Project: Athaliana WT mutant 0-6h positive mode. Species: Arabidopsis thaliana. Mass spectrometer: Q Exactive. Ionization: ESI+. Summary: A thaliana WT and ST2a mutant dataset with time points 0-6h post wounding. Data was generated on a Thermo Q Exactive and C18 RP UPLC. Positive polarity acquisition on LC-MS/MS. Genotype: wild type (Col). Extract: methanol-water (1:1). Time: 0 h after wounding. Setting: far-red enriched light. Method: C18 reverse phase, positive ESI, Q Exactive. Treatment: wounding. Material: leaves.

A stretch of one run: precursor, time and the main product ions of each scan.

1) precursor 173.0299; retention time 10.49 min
122.0194 (100), 150.0142 (88), 99.0037 (45), 132.0036 (18), 173.0301 (13), 97.0080 (10), 145.0352 (10), 80.9932 (10), 60.9871 (9), 78.9975 (8), 104.0090 (6), 90.9037 (6), 149.9404 (3)

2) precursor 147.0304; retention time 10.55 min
124.0150 (100), 64.9279 (49), 123.9645 (47), 97.0080 (20), 147.0308 (19), 78.9975 (14), 60.9871 (11), 142.0254 (11), 105.9541 (5), 122.0194 (5), 99.0036 (4), 56.0582 (3), 120.0237 (2), 55.0548 (2)

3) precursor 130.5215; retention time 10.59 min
85.0073 (100), 67.9355 (54), 126.9721 (39), 87.0044 (36), 113.9640 (30), 76.0021 (25), 108.0230 (20), 87.0157 (18), 77.9992 (17), 114.9590 (15), 56.9654 (13), 93.0371 (12), 96.0209 (10), 75.0268 (9)

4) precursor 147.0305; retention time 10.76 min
124.0151 (100), 64.9279 (44), 123.9645 (40), 147.0308 (18), 97.0080 (15), 78.9976 (11), 60.9871 (11), 142.0254 (9), 105.9540 (4), 122.0195 (4), 99.0035 (3), 56.0582 (2)

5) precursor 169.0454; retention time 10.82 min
118.0351 (100), 146.0297 (56), 136.0455 (34), 128.0193 (29), 100.0247 (25), 86.9562 (17), 169.0455 (16), 164.0402 (12), 105.0036 (11), 141.0508 (10), 68.9357 (8), 86.9644 (7), 86.9932 (7), 81.0704 (7)

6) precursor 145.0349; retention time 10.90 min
122.0194 (100), 121.9663 (60), 62.9297 (60), 97.0080 (29), 78.9976 (19), 60.9871 (14), 145.0351 (14), 103.9558 (6), 93.0371 (5), 120.0237 (4), 99.0038 (3), 140.0297 (3), 104.0090 (3), 75.0266 (3)

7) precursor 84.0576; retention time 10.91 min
84.0561 (100), 56.0501 (23), 67.0297 (2), 63.0180 (1)

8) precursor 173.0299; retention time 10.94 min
122.0194 (100), 150.0142 (81), 99.0036 (46), 132.0036 (18), 173.0300 (11), 80.9932 (11), 97.0080 (11), 145.0352 (10), 60.9871 (9), 78.9976 (9), 104.0089 (7), 90.9037 (4), 149.9403 (2)

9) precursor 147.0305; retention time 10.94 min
124.0151 (100), 123.9645 (42), 64.9279 (40), 97.0080 (22), 147.0308 (19), 78.9976 (12), 142.0255 (11), 60.9871 (10), 122.0195 (5), 99.0037 (5), 105.9540 (4), 56.0582 (3), 55.0549 (3), 61.0113 (2)

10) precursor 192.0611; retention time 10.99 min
128.0194 (100), 100.0247 (41), 105.0036 (29), 86.9932 (25), 68.9827 (20), 151.0352 (17), 146.0296 (16), 82.0143 (13), 110.0089 (13), 118.0352 (11), 119.0493 (11), 123.0405 (6), 68.9433 (6), 68.9526 (6)

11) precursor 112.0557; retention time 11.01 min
89.0025 (100), 89.0402 (49), 80.0349 (43), 100.0247 (28), 70.0658 (27), 98.0077 (19), 79.9972 (6), 59.9309 (5), 112.0559 (4), 82.0143 (4), 60.0450 (4), 69.0454 (3), 84.0562 (3), 66.0934 (2)

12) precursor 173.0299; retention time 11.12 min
122.0194 (100), 150.0142 (86), 99.0037 (46), 132.0036 (18), 173.0300 (14), 97.0080 (13), 145.0352 (12), 78.9976 (8), 60.9871 (7), 80.9932 (7), 100.0247 (5), 104.0089 (4), 90.9036 (4), 111.0444 (2)

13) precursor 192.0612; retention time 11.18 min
128.0195 (100), 100.0248 (42), 86.9932 (32), 105.0037 (30), 68.9828 (22), 151.0352 (22), 82.0144 (16), 146.0297 (14), 110.0090 (13), 118.0351 (10), 68.9527 (6), 68.9433 (6), 123.0406 (5), 56.9655 (4)

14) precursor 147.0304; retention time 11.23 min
124.0151 (100), 123.9645 (41), 64.9279 (39), 147.0308 (19), 97.0080 (16), 60.9871 (13), 78.9976 (11), 142.0254 (11), 122.0194 (4), 56.0582 (4), 105.9541 (4), 120.0238 (3), 99.0037 (3), 106.0045 (2)

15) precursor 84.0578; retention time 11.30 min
84.0561 (100), 56.0501 (29), 67.0298 (4), 58.0070 (2), 60.9668 (1)

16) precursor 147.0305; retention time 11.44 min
124.0150 (100), 64.9279 (53), 123.9644 (43), 97.0080 (20), 147.0308 (18), 78.9976 (14), 60.9871 (10), 142.0254 (10), 122.0193 (4), 105.9540 (4), 99.0035 (4), 55.0549 (3), 120.0237 (3), 56.0582 (3)

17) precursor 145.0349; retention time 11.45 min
122.0194 (100), 62.9297 (71), 121.9663 (69), 97.0080 (28), 78.9976 (17), 145.0351 (16), 60.9871 (15), 103.9558 (7), 93.0371 (5), 75.0266 (4), 140.0297 (4), 120.0237 (4), 99.0036 (3), 104.0090 (3)

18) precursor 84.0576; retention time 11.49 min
84.0562 (100), 56.0501 (25), 67.0297 (3)

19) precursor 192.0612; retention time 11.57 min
128.0194 (100), 100.0247 (41), 86.9932 (33), 105.0036 (29), 151.0352 (21), 68.9827 (19), 146.0298 (14), 82.0143 (14), 110.0090 (11), 118.0351 (10), 68.9527 (7), 123.0405 (6), 68.9433 (5), 169.0345 (3)

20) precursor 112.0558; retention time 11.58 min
89.0024 (100), 80.0349 (36), 100.0247 (30), 89.0400 (30), 70.0658 (19), 98.0077 (13), 79.9971 (5), 99.0407 (4), 112.0558 (4), 58.9614 (3), 59.9309 (3), 82.0144 (3), 84.0561 (3), 70.0405 (3)

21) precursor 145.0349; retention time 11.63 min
122.0193 (100), 121.9663 (87), 62.9297 (76), 97.0080 (32), 78.9975 (18), 60.9871 (13), 145.0351 (13), 103.9558 (6), 140.0296 (5), 93.0369 (5), 99.0036 (5), 104.0090 (3), 75.0267 (3), 120.0237 (3)

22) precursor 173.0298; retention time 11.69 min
122.0194 (100), 150.0141 (79), 99.0036 (46), 132.0036 (17), 173.0300 (15), 97.0080 (12), 145.0351 (11), 80.9932 (10), 78.9976 (9), 60.9871 (9), 104.0089 (7), 90.9036 (4), 149.9404 (2)

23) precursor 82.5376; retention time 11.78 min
55.0549 (100), 56.0501 (74), 50.9362 (38), 68.9014 (34), 66.0375 (32)

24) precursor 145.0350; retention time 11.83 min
122.0194 (100), 121.9663 (98), 62.9297 (93), 97.0080 (33), 145.0352 (18), 78.9976 (17), 60.9871 (15), 103.9559 (9), 93.0371 (8), 75.0266 (6), 120.0238 (5), 99.0037 (3), 140.0298 (3), 104.0090 (2)

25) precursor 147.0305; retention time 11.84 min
124.0150 (100), 123.9644 (61), 64.9279 (55), 147.0308 (19), 97.0080 (18), 78.9976 (11), 142.0254 (10), 60.9871 (9), 122.0194 (6), 105.9540 (5), 56.0582 (3), 55.0549 (3), 99.0037 (3), 83.0690 (2)

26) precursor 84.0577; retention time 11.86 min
84.0561 (100), 56.0501 (26), 67.0296 (3), 72.0152 (1), 51.9528 (1)

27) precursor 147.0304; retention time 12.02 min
124.0150 (100), 64.9279 (66), 123.9645 (59), 147.0308 (22), 97.0080 (19), 142.0254 (11), 78.9976 (11), 60.9871 (10), 105.9542 (5), 122.0194 (4), 120.0238 (4), 99.0035 (3), 55.0549 (3), 56.0583 (3)

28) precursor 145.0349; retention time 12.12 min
121.9663 (100), 62.9297 (97), 122.0194 (77), 97.0080 (25), 145.0351 (14), 78.9975 (13), 60.9871 (8), 93.0371 (8), 103.9558 (8), 75.0267 (5), 120.0238 (4), 140.0298 (3), 99.0037 (3)

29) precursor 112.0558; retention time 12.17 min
89.0025 (100), 89.0401 (35), 80.0349 (33), 100.0247 (25), 70.0657 (22), 98.0076 (17), 59.9309 (5), 79.9971 (5), 84.0560 (3), 83.0860 (3), 58.9615 (3), 100.9568 (3), 82.0142 (3), 95.0604 (2)

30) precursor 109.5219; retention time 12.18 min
87.0045 (100), 77.9993 (50), 72.9377 (16), 74.9982 (13), 90.9481 (8), 89.0087 (5), 71.9407 (5), 98.0140 (4), 65.9929 (4), 68.9940 (3), 96.0098 (2)

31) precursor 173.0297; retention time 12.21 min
122.0194 (100), 150.0142 (76), 99.0037 (48), 132.0036 (18), 173.0301 (17), 145.0352 (13), 97.0080 (13), 78.9976 (8), 80.9932 (7), 60.9871 (7), 104.0090 (5), 90.9037 (4), 120.0238 (2), 149.9406 (2)

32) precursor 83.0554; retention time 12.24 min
56.0501 (100), 67.0297 (9), 65.5586 (4), 64.8264 (4), 78.8568 (4), 65.5177 (4), 60.3460 (4), 64.3562 (4), 62.8120 (4), 66.1387 (3), 65.8631 (3), 64.0928 (3), 52.3314 (3), 64.5857 (3)

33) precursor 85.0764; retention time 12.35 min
85.0766 (100), 68.0501 (17), 58.0657 (11), 57.0535 (10), 77.0550 (5), 50.0010 (5), 60.9910 (5), 64.0829 (5)

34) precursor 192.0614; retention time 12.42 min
128.0194 (100), 100.0247 (41), 86.9932 (35), 105.0036 (30), 151.0352 (26), 68.9827 (19), 82.0143 (16), 146.0297 (14), 118.0351 (14), 110.0089 (10), 68.9433 (8), 68.9527 (6), 123.0404 (5), 123.9645 (4)

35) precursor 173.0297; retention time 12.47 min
122.0194 (100), 150.0141 (76), 99.0037 (46), 132.0036 (19), 173.0301 (19), 145.0352 (14), 97.0080 (12), 78.9976 (9), 60.9871 (7), 80.9932 (5), 90.9037 (5), 104.0089 (5), 149.9404 (3), 145.1011 (2)

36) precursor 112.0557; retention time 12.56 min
89.0024 (100), 98.0076 (36), 89.0401 (28), 80.0348 (23), 100.0247 (20), 70.0657 (16), 79.9972 (10), 59.9309 (8), 100.9571 (3), 82.0142 (3), 112.0561 (3), 56.0584 (2), 71.0610 (2), 99.0408 (2)

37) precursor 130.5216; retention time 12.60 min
85.0073 (100), 67.9354 (42), 126.9720 (35), 108.0229 (22), 113.9638 (15), 87.0045 (14), 76.0021 (14), 77.9993 (9), 68.9356 (6), 93.0369 (5), 128.9636 (4), 97.0171 (4), 85.9459 (4), 109.9359 (3)

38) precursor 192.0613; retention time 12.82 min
128.0194 (100), 100.0247 (44), 86.9932 (33), 105.0036 (29), 151.0352 (26), 68.9827 (24), 82.0143 (19), 146.0297 (15), 110.0089 (12), 118.0350 (8), 68.9433 (8), 123.0139 (4), 123.0404 (4), 123.9645 (4)

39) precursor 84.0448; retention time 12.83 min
84.0449 (100), 56.0501 (19), 57.0341 (1), 52.9286 (1)

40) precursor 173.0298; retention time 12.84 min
122.0194 (100), 150.0141 (76), 99.0036 (48), 173.0300 (18), 132.0036 (17), 97.0080 (15), 145.0351 (13), 78.9975 (10), 60.9871 (7), 80.9931 (5), 90.9037 (5), 104.0091 (5), 149.9404 (3), 120.0238 (2)

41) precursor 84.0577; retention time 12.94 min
84.0561 (100), 56.0501 (41), 67.0297 (4), 57.0535 (2)

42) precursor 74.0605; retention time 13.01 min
74.0606 (100), 56.0501 (20), 57.0341 (3), 57.0705 (3)

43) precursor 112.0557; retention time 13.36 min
89.0024 (100), 98.0077 (22), 70.0657 (17), 80.0349 (11), 89.0402 (10), 79.9974 (8), 100.0248 (8), 59.9309 (6), 68.0501 (3), 86.9416 (3), 85.0765 (3), 104.9519 (3), 69.0454 (3), 71.0691 (2)

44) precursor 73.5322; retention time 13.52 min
56.0501 (100), 55.6582 (22), 66.7719 (22), 67.2387 (19), 70.7303 (19), 52.1407 (17)

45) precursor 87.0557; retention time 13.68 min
70.0657 (100), 87.0557 (29), 59.0610 (9), 52.0037 (3)

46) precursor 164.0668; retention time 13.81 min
100.0247 (100), 118.0350 (41), 123.0404 (28), 82.0143 (16), 141.0508 (12), 136.0455 (5), 140.9722 (3), 122.0715 (3), 159.0617 (3), 113.9639 (3), 164.0667 (2)

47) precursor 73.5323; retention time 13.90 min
56.0501 (100), 67.0605 (9), 70.2053 (9), 61.6246 (9), 56.1413 (9), 59.3829 (8), 59.8216 (8)

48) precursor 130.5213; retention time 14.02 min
85.0074 (100), 67.9355 (53), 126.9721 (40), 108.0231 (32), 87.0045 (28), 113.9639 (27), 76.0021 (15), 82.0531 (14), 77.9993 (12), 128.9512 (8), 93.0371 (7), 51.9406 (7), 72.0814 (6), 72.9376 (6)

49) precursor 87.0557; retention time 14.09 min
70.0657 (100), 87.0558 (35), 59.0611 (12), 58.0657 (4), 53.0392 (3)

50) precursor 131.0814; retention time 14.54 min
88.0048 (100), 115.9643 (40), 111.0205 (23), 97.0099 (16), 116.9721 (9), 78.9994 (6), 79.0184 (3), 56.9654 (3), 57.9355 (3), 60.0451 (2)

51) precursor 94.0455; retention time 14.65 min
71.0297 (100), 62.0245 (36), 94.0456 (4), 82.0144 (4), 80.0350 (3)

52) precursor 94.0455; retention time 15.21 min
71.0297 (100), 62.0245 (19), 94.0455 (11), 80.0350 (3), 82.0144 (3), 67.0549 (2)

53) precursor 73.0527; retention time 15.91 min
56.0501 (100), 73.0528 (35), 58.0294 (33), 66.0433 (3)

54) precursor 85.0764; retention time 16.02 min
85.0766 (100), 68.0501 (17), 58.0658 (12), 57.0533 (2), 70.0296 (1)

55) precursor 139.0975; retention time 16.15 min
139.0977 (100), 122.0713 (48), 97.0764 (40), 56.0501 (27), 97.0638 (24), 95.0608 (23), 98.0716 (22), 96.0560 (22), 94.0655 (19), 70.0658 (19), 81.0452 (18), 112.0872 (18), 96.0812 (17), 55.0549 (16)

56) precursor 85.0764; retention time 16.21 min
85.0766 (100), 68.0501 (15), 58.0658 (13), 56.0501 (3)

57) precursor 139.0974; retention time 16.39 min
139.0977 (100), 122.0714 (54), 97.0764 (43), 70.0657 (36), 56.0501 (32), 95.0608 (30), 96.0811 (28), 97.0638 (25), 81.0451 (22), 72.0813 (22), 96.0561 (21), 55.0549 (19), 98.0716 (18), 83.0609 (18)

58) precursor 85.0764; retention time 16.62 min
85.0765 (100), 68.0501 (16), 58.0658 (10), 59.9578 (2)

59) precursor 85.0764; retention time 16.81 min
85.0765 (100), 58.0657 (12), 68.0500 (10), 59.9864 (2), 59.9189 (2)

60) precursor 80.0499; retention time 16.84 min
80.0500 (100), 53.0029 (8), 53.0392 (7), 52.0189 (5), 54.0345 (3), 53.9981 (2), 53.0267 (2)

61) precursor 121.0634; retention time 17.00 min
81.0453 (100), 121.0636 (42), 106.0402 (5), 94.0655 (4), 80.0500 (4), 80.0374 (3), 54.0345 (3), 93.0452 (2), 106.0529 (2), 94.0529 (2)

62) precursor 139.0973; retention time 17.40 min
139.0977 (100), 122.0714 (37), 97.0764 (36), 70.0658 (25), 97.0638 (23), 56.0501 (23), 95.0608 (20), 81.0452 (18), 98.0716 (17), 96.0561 (15), 83.0609 (15), 55.0549 (14), 72.0814 (13), 112.0872 (13)

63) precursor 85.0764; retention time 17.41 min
85.0765 (100), 68.0500 (21), 58.0658 (15), 57.0452 (3), 66.9126 (2)

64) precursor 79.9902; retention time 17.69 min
53.0392 (100), 53.0028 (81), 52.0188 (62), 53.0267 (61), 53.0221 (30), 54.0345 (30), 73.4125 (15), 59.7338 (15), 62.6423 (15), 56.0136 (14), 57.8418 (14), 51.2469 (13)

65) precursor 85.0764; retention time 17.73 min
85.0766 (100), 68.0501 (19), 58.0658 (13), 57.0454 (2), 65.0226 (2)

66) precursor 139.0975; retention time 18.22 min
139.0977 (100), 122.0714 (47), 97.0764 (39), 56.0501 (26), 98.0716 (19), 81.0453 (17), 95.0607 (17), 112.0871 (16), 97.0638 (14), 70.0656 (14), 55.0548 (13), 72.0814 (13), 96.0560 (13), 83.0608 (13)

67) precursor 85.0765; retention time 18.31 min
85.0766 (100), 68.0500 (23), 58.0658 (14), 56.0501 (4)

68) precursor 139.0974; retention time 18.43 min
139.0977 (100), 122.0714 (48), 97.0765 (42), 56.0501 (26), 98.0717 (22), 70.0658 (21), 81.0452 (17), 97.0638 (17), 72.0814 (16), 95.0608 (16), 80.0500 (14), 112.0872 (14), 55.0549 (13), 57.0454 (12)

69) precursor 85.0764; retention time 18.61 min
85.0766 (100), 68.0501 (26), 58.0658 (18), 53.0541 (2)

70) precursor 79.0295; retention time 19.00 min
52.0188 (100), 79.0296 (11), 53.0028 (4), 66.0344 (3)

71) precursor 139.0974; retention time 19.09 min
139.0977 (100), 122.0714 (48), 97.0764 (40), 56.0501 (28), 95.0608 (19), 98.0716 (19), 81.0453 (19), 72.0814 (19), 70.0657 (15), 80.0500 (14), 55.0549 (13), 112.0872 (13), 107.0607 (13), 97.0638 (12)

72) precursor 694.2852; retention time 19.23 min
622.2779 (100), 563.2643 (51), 535.2330 (42), 475.2122 (29), 447.1815 (28), 209.1072 (27), 579.2590 (24), 417.1679 (24), 431.1859 (22), 403.1545 (22), 461.1969 (21), 577.2440 (21), 225.1020 (20), 503.2059 (19)

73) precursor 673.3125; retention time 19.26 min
607.2908 (100), 606.2831 (85), 459.2173 (70), 547.2700 (41), 445.2018 (26), 431.1866 (23), 433.2384 (19), 460.2250 (17), 429.1711 (16), 417.2068 (16), 403.1912 (14), 673.3132 (14), 401.1752 (13), 644.2736 (13)

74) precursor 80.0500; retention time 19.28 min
80.0500 (100), 53.0222 (14), 53.0267 (13), 53.0029 (12), 52.0189 (10), 53.0393 (10), 54.0345 (4), 53.9981 (4)

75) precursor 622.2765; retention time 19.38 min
563.2649 (100), 622.2777 (78), 475.2124 (72), 535.2340 (56), 447.1812 (39), 461.1966 (33), 503.2075 (31), 417.1702 (28), 562.2553 (23), 476.2202 (22), 607.2543 (22), 447.2165 (20), 445.1655 (17), 403.1550 (17)

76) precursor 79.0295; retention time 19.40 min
52.0189 (100), 79.0296 (11), 53.0029 (4), 66.0344 (2)

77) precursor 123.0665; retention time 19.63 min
82.0531 (100), 123.0666 (51), 81.0453 (28), 54.0345 (18), 96.0641 (9), 96.0560 (9), 55.0298 (8), 95.0608 (8), 80.0500 (7), 68.0500 (6), 67.0296 (4), 55.0378 (4), 69.0453 (3), 84.0561 (3)

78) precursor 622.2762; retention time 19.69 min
563.2648 (100), 622.2778 (70), 475.2124 (47), 447.1811 (39), 535.2336 (37), 461.1969 (30), 503.2074 (23), 417.1701 (19), 445.1655 (18), 476.2194 (18), 562.2552 (17), 389.1750 (16), 607.2540 (16), 477.2279 (15)

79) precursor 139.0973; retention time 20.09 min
139.0977 (100), 122.0713 (46), 97.0764 (35), 56.0501 (22), 70.0657 (18), 81.0452 (16), 72.0813 (15), 97.0637 (15), 95.0607 (15), 98.0716 (13), 112.0871 (12), 80.0500 (12), 55.0549 (12), 107.0606 (12)

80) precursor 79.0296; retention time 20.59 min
52.0189 (100), 79.0296 (10), 53.0029 (4)

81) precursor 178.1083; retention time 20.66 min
178.1089 (100), 136.0869 (76), 137.0821 (71), 95.0608 (56), 110.0715 (55), 68.0501 (36), 161.0821 (25), 96.0560 (24), 54.0345 (22), 83.0609 (18), 109.0763 (17), 81.0453 (17), 108.0558 (16), 120.0558 (16)

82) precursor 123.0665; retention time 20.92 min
82.0531 (100), 123.0666 (53), 81.0452 (23), 54.0345 (18), 96.0560 (9), 95.0608 (8), 96.0642 (7), 55.0298 (7), 68.0501 (7), 80.0500 (6), 96.0814 (4), 69.0454 (3), 67.0298 (3), 108.0685 (3)

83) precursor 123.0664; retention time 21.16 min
82.0531 (100), 123.0666 (61), 81.0453 (28), 54.0345 (16), 96.0560 (11), 95.0608 (9), 96.0641 (8), 68.0501 (7), 80.0500 (7), 55.0297 (7), 106.0656 (5), 79.0548 (5), 67.0297 (4), 96.0811 (4)

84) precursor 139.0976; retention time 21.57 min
139.0977 (100), 122.0714 (54), 97.0764 (39), 56.0501 (28), 72.0814 (23), 70.0657 (22), 81.0452 (21), 95.0608 (19), 80.0500 (16), 55.0549 (16), 98.0717 (16), 112.0871 (15), 97.0638 (13), 122.0794 (12)

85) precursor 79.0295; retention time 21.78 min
52.0189 (100), 79.0296 (11), 53.0029 (3), 66.0345 (2)

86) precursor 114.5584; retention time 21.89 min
71.0297 (100), 62.0245 (52), 82.0143 (6), 100.0247 (4), 80.0349 (3)

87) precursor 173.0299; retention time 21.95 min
122.0195 (100), 150.0142 (94), 132.0037 (46), 80.9932 (41), 104.0090 (36), 99.0037 (35), 60.9871 (22), 78.9976 (8), 88.0143 (6), 173.0301 (6), 145.0353 (4), 90.9036 (3), 62.9827 (2), 108.9878 (2)

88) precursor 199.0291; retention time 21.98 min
106.9923 (100), 125.0027 (94), 78.9976 (81), 158.0028 (67), 97.0080 (53), 63.0028 (21), 176.0133 (20), 60.9871 (11), 130.0080 (10), 148.0184 (6), 120.0237 (4), 74.0970 (3), 72.9870 (3), 102.0132 (3)

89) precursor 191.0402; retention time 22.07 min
140.0298 (100), 168.0247 (62), 113.9640 (31), 150.0142 (22), 138.0341 (18), 72.9377 (17), 163.0458 (15), 122.0194 (14), 131.9744 (10), 191.0407 (9), 116.9664 (8), 166.0290 (7), 148.9770 (6), 71.9299 (6)

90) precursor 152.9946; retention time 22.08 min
89.0025 (100), 70.9424 (52), 117.9597 (39), 111.9686 (29), 112.0182 (24), 98.0077 (17), 88.9529 (14), 129.9790 (13), 135.9701 (12), 130.0169 (12), 118.9675 (11), 56.9654 (9), 107.0011 (8), 102.0223 (8)

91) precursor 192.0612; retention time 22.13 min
128.0193 (100), 100.0247 (40), 105.0035 (36), 86.9932 (34), 151.0352 (19), 68.9827 (19), 82.0143 (18), 146.0297 (18), 68.9433 (14), 110.0089 (12), 118.0351 (12), 68.9527 (11), 123.9644 (8), 140.0298 (6)
